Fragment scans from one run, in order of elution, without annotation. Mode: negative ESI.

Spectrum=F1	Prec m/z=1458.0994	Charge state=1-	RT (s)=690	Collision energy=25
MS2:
78.9579,2.29%|253.2181,3.48%|255.2335,7.63%|267.2330,7.64%|269.2514,2.68%|281.2497,100.00%|
295.2652,13.34%|436.2828,3.74%|700.5328,28.15%|726.5476,6.00%|730.5417,4.67%|756.3181,2.00%|
756.5598,14.09%|884.0208,1.90%

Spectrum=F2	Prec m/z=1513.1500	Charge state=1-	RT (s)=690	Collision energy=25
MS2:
93.3764,4.00%|110.8155,3.96%|255.2343,15.66%|281.2497,100.00%|282.2538,21.88%|301.8951,6.60%|
377.3840,4.68%|386.4216,4.16%|436.2859,5.73%|480.6339,3.96%|700.5284,29.27%|701.5294,21.14%|
807.5418,4.64%

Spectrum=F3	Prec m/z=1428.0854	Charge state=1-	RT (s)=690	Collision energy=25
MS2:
140.0114,1.39%|253.2186,2.90%|255.2340,6.25%|281.2497,100.00%|282.2545,1.31%|418.2754,1.61%|
436.2838,3.33%|444.2882,2.33%|462.3024,4.73%|700.5322,20.21%|726.5483,22.69%

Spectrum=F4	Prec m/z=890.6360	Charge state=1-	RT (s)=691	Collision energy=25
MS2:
78.9582,9.66%|152.9960,13.75%|311.2757,14.65%|339.3281,41.75%|343.8400,5.15%|355.2655,100.00%|
402.1737,5.16%|404.6777,5.25%|475.3228,18.95%|492.3486,18.69%|493.3395,7.78%|729.5278,5.22%|
803.5601,14.00%|830.6101,55.27%

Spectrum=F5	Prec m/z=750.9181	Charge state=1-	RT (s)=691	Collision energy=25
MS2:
78.9581,1.21%|140.0117,2.18%|196.0381,2.27%|205.1964,1.67%|259.2437,8.58%|260.2474,1.09%|
267.2705,1.06%|303.2340,100.00%|304.2375,12.21%|446.3064,4.69%|464.3166,15.01%|465.3212,2.21%

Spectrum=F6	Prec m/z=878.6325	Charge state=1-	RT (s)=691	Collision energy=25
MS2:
138.8680,13.67%|184.0321,14.15%|276.7216,12.63%|327.2352,36.65%|329.2519,29.81%|354.2031,12.67%|
357.2814,100.00%|419.7977,14.00%|479.8219,14.21%|818.6092,53.76%

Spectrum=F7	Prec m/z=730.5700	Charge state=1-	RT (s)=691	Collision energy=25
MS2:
140.0114,4.61%|196.0381,2.51%|253.2182,5.27%|255.2339,10.33%|267.2341,62.35%|269.2498,28.15%|
281.2498,100.00%|282.2529,1.31%|283.2655,20.24%|295.2652,7.34%|466.2943,4.00%|480.3111,2.18%

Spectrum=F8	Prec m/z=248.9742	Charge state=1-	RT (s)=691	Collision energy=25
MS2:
140.1481,0.57%|203.9539,0.61%|248.9741,100.00%

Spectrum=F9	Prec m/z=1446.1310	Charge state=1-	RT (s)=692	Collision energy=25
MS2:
123.8704,2.70%|253.2188,6.71%|255.2344,11.38%|255.2612,2.85%|281.2495,100.00%|282.2537,5.40%|
418.2811,4.35%|436.2852,5.03%|689.6389,2.62%|700.5317,41.16%|701.5422,3.26%|919.6974,3.49%|
1064.3806,2.67%|1197.7070,2.72%

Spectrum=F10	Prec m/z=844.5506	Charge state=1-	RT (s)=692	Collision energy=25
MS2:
279.2339,15.72%|281.2498,58.89%|283.2650,21.55%|293.2501,70.61%|295.2653,32.23%|301.8994,9.07%|
307.2651,17.16%|308.2680,10.21%|321.2821,7.37%|329.2500,100.00%|446.3048,7.88%|464.3177,13.20%|
776.5663,38.50%|784.5922,59.08%

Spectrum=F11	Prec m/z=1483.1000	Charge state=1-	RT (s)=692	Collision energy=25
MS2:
209.9165,9.86%|229.8866,10.36%|267.2346,18.49%|281.2495,100.00%|282.2538,26.54%|301.9517,28.69%|
303.2344,90.33%|304.2397,30.35%|455.2827,11.51%|730.5473,22.45%|731.5536,21.00%|750.5396,15.89%|
751.5579,22.20%|929.7327,11.29%

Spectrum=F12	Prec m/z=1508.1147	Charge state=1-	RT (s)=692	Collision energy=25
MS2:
89.4734,10.70%|107.3882,9.92%|218.8877,9.62%|281.2494,100.00%|295.2676,24.05%|301.9812,13.96%|
303.2341,92.68%|329.2518,27.78%|381.3828,12.66%|464.3187,16.37%|750.5532,41.06%|756.5583,14.62%|
776.5696,20.80%|1061.1110,11.72%

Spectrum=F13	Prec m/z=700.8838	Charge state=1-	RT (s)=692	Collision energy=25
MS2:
140.0116,1.54%|196.0391,1.30%|253.2182,9.36%|254.2204,1.23%|255.2339,11.90%|256.2373,1.23%|
281.2497,100.00%|282.2530,11.57%|418.2748,3.12%|436.2852,8.00%|437.2892,1.05%|462.3011,1.03%

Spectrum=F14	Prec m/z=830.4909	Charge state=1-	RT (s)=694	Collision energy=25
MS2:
78.9581,6.37%|168.0430,22.41%|169.0453,1.49%|223.9646,2.75%|279.2343,2.51%|281.2498,44.48%|
301.9016,2.66%|355.2670,2.85%|411.2096,4.33%|520.2404,7.96%|548.2755,1.42%|769.6331,4.50%|
770.6305,100.00%|830.4867,21.56%

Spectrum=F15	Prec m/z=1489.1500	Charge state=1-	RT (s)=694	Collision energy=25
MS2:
78.9581,1.92%|232.2948,1.71%|253.2185,8.32%|254.2216,1.73%|255.2344,9.60%|256.2379,1.90%|
281.2498,100.00%|282.2530,28.66%|418.2762,1.90%|436.2867,5.40%|700.5325,23.74%|701.5368,22.27%|
726.5485,6.81%|727.5539,6.11%

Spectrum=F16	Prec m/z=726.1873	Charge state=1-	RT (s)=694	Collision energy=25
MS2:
140.0118,1.18%|281.2496,100.00%|444.2895,3.04%|462.3011,7.81%

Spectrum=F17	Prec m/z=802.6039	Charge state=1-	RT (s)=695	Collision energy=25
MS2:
253.2182,6.17%|255.2336,10.10%|269.2502,3.26%|281.2498,100.00%|295.2652,35.89%|309.2816,3.70%|
329.2500,19.45%|357.2812,15.55%|383.2978,9.68%|460.3225,3.29%|464.3181,2.87%|478.3330,6.92%|
490.3324,3.19%|742.5786,44.41%

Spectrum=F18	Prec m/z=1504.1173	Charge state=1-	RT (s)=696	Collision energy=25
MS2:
97.9090,6.62%|186.2972,7.26%|238.3721,8.10%|258.6116,8.65%|270.9587,8.70%|281.2496,100.00%|
303.2343,14.23%|329.2503,65.23%|726.5513,29.79%|751.5716,9.42%|776.5586,39.38%|813.6063,9.08%

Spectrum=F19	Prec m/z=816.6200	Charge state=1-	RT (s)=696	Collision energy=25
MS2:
78.9582,4.72%|152.9959,7.93%|253.2190,2.58%|279.2340,93.60%|281.2497,100.00%|283.2659,14.16%|
307.2653,34.72%|309.2814,5.53%|419.2597,9.45%|437.2689,2.93%|492.3498,6.27%|494.3642,6.68%|
729.5479,10.96%|756.5942,80.57%

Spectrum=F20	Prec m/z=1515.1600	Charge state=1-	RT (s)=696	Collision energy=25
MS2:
253.2190,1.78%|255.2343,1.62%|281.2497,100.00%|282.2532,30.08%|282.2878,1.96%|303.2346,1.22%|
307.2697,1.60%|444.2902,1.55%|462.2993,6.69%|463.3054,3.21%|700.5342,3.02%|701.5330,2.46%|
726.5483,22.22%|727.5513,21.15%

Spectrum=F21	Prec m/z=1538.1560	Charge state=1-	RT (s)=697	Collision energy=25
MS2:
92.7388,4.27%|111.6807,4.47%|157.5276,3.84%|255.2325,4.28%|259.2441,7.95%|281.2487,15.97%|
303.2341,100.00%|329.2495,13.99%|446.3035,6.35%|464.3159,14.87%|570.3489,4.07%|750.5478,49.49%|
751.5604,4.51%|776.5628,8.30%

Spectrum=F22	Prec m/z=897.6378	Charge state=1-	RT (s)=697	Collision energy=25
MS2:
112.9849,100.00%|193.8331,2.17%|301.9517,6.20%|575.9757,2.68%|769.6246,9.82%|770.2906,3.16%|
806.4886,2.34%|830.5163,2.61%|837.6325,3.55%|857.1033,2.72%

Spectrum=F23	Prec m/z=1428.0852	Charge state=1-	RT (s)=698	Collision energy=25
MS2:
170.1177,4.59%|253.2187,6.32%|281.2496,100.00%|436.2859,4.27%|462.2986,5.89%|700.5332,25.61%|
726.5488,15.71%|759.1446,4.79%

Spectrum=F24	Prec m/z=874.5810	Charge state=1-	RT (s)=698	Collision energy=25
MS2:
112.9849,100.00%|281.2508,10.44%|388.3838,4.45%|841.5440,5.29%

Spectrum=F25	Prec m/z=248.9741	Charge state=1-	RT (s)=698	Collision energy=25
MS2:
248.9741,100.00%

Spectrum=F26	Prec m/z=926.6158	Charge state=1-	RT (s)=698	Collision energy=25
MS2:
83.0975,2.40%|112.9850,100.00%|202.8498,3.29%|375.0040,2.69%

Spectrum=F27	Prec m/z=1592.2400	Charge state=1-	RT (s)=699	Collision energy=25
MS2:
78.9581,8.75%|168.0427,17.35%|255.2330,13.23%|281.2495,64.89%|282.2536,10.61%|283.2652,11.08%|
284.2682,5.80%|742.5765,4.86%|743.6097,100.00%|744.6138,94.14%|769.6156,6.56%|770.6379,6.19%|
772.5862,27.10%|773.5906,12.05%

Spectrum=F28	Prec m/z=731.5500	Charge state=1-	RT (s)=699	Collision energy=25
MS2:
140.0121,5.47%|253.2184,14.49%|254.2218,7.62%|255.2338,39.04%|256.2362,23.51%|267.2339,51.51%|
268.2377,36.82%|269.2499,12.57%|270.2537,7.32%|281.2497,100.00%|282.2527,82.76%|283.2635,18.86%|
284.2697,13.05%|301.9070,6.62%

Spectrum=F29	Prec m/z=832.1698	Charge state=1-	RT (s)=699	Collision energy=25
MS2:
168.0429,2.55%|224.0693,1.88%|255.2339,10.65%|281.2496,100.00%|283.2653,33.37%|309.2810,10.95%|
490.3319,1.56%|508.3428,5.78%|772.5894,41.58%

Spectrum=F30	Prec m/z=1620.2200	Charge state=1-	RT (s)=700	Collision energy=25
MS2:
168.0425,2.41%|224.0698,1.55%|255.2339,9.78%|281.2497,100.00%|282.2522,1.94%|283.2654,32.08%|
309.2810,7.60%|490.3325,1.06%|508.3433,6.02%|770.6295,1.64%|771.6314,1.24%|772.5896,85.84%|
773.5960,3.53%|832.6130,4.20%

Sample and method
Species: Homo sapiens
Mass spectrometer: ABI Sciex 6600 TripleTOF
Study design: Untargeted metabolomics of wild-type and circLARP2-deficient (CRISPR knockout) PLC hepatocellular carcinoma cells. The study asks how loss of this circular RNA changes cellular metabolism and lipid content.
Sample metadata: genotype: wild type; material: Cultured cells; strain: PLC/PRF/5 (PLC) hepatocellular carcinoma cell line; chromatography: HILIC; ACQUITY UPLC BEH Amide (100 x 2.1mm,1.7um)
Study: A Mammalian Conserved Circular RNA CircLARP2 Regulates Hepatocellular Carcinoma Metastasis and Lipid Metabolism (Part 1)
